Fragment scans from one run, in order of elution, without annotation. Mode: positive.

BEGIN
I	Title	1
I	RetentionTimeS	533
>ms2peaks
679.4719   81
680.4323   1000
681.4509   318
740.5503   265
741.5574   88
766.5764   714
767.5637   276
768.5776   116
788.5569   370
789.5516   170
792.6066   87
794.6097   189
795.6719   104
812.5519   416
813.5655   164
814.5710   158
815.5759   85
816.6057   315
817.6255   160
838.5594   87
840.5909   183
841.5595   74
END

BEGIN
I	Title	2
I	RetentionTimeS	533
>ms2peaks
679.4711   68
680.4418   1000
681.4431   348
740.5552   296
741.5650   102
765.5638   77
766.5711   794
767.5774   286
768.5827   127
788.5577   409
789.5680   180
792.5835   68
794.6096   219
812.6536   386
813.5444   221
814.5764   145
815.5945   95
816.5952   363
817.6129   175
838.5257   76
840.5841   201
841.5872   91
END

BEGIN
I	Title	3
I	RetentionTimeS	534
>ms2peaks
680.4528   1000
681.4731   299
740.5530   274
741.5709   90
765.5837   80
766.5667   736
767.5624   295
768.5826   113
788.6436   419
789.5547   178
792.5851   80
794.6209   234
795.6139   79
812.5663   368
813.5558   172
814.5787   178
815.5660   75
816.5860   333
817.5860   155
838.5661   73
840.6050   177
841.6082   74
END

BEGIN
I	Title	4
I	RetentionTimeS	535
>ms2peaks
680.4427   1000
681.4494   376
682.4214   79
740.5523   269
741.5634   135
766.5511   814
767.5782   286
768.5605   119
788.5745   501
789.5707   164
794.6104   228
795.6389   105
812.5569   506
813.5813   209
814.5551   182
815.5900   97
816.6058   385
817.6002   161
838.5590   83
839.5673   71
840.5920   197
841.6191   109
END

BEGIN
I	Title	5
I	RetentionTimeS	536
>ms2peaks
680.4494   1000
681.4335   328
740.5602   257
741.5439   107
765.5704   69
766.5663   783
767.6025   283
768.5734   136
788.5411   456
789.5682   172
792.5622   101
794.6234   216
795.6533   82
812.5609   423
813.5367   194
814.5754   182
815.5841   88
816.5934   361
817.5965   147
838.5776   70
840.6044   224
841.5646   83
END

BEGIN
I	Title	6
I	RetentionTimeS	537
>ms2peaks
680.4469   1000
681.4362   350
740.5420   236
741.6266   83
765.5549   77
766.5720   815
767.5641   285
768.5825   113
788.5596   381
789.5505   189
792.6100   77
794.6270   165
795.6649   68
812.5585   331
813.5684   198
814.5701   178
815.5688   80
816.5992   346
817.6076   158
838.5372   72
840.5994   189
841.5844   85
END

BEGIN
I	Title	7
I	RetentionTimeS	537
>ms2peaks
679.4523   80
680.4399   1000
681.4429   370
737.5839   73
740.5486   269
741.6083   111
766.5677   765
767.5615   290
768.6482   135
788.5654   436
789.5443   180
794.6043   222
795.7167   87
812.5496   412
813.5555   166
814.5573   155
815.5975   91
816.5956   344
817.5953   184
838.5497   78
840.5872   208
841.5381   88
END

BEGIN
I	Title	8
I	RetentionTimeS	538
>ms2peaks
679.4285   66
680.4470   1000
681.4494   321
740.6453   288
741.6002   84
766.5815   675
767.5740   250
768.5576   109
788.5445   365
789.5856   156
790.6539   66
792.5928   67
794.5847   184
795.6133   69
812.5606   386
813.5497   181
814.5699   159
815.6002   98
816.5791   340
817.5846   126
840.6111   172
841.6158   85
END

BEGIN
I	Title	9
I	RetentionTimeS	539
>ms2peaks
679.4717   89
680.4365   1000
681.4409   347
740.5558   240
741.5688   93
766.5936   746
767.5695   323
768.5926   117
788.5552   400
789.5549   180
792.5978   72
794.6374   201
795.6037   87
812.5557   446
813.5529   206
814.5460   154
815.5245   96
816.6896   355
817.6955   165
838.5722   114
840.5861   221
841.5745   85
END

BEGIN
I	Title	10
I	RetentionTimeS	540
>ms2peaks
680.4525   1000
681.4650   320
740.5458   277
741.5489   91
765.5695   87
766.5774   735
767.5766   293
768.5661   92
788.5629   454
789.5541   187
792.6152   82
794.6030   185
795.6107   79
812.5433   401
813.5419   185
814.5662   205
815.5876   84
816.5906   356
817.5983   151
838.5980   77
840.5831   202
841.6056   95
END

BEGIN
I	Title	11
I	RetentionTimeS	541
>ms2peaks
679.4656   72
680.4457   1000
681.4361   311
740.5646   267
741.6392   105
765.5710   76
766.5664   722
767.5773   315
768.5572   120
788.5584   446
789.5638   175
792.5740   105
794.6075   179
795.6061   89
812.5233   415
813.5618   184
814.6396   155
815.5762   110
816.5993   375
817.5701   139
840.6041   190
841.5923   88
END

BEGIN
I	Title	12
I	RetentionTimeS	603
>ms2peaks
680.4305   1000
681.4256   308
682.4135   64
738.4724   38
740.5325   409
741.5542   147
742.5661   29
764.5470   32
766.5593   969
767.5487   372
768.5613   201
769.6584   48
788.5193   39
792.5462   88
793.5799   32
794.6058   297
795.5991   111
812.5353   62
813.5226   27
814.5405   24
816.5489   41
840.5379   22
END

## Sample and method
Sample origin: Mus musculus
Instrument: TSQ Altis
Run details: treatment: control diet (OpenStandard Diet); material: cerebrum (brain); sample source: Cerebrum
Dataset: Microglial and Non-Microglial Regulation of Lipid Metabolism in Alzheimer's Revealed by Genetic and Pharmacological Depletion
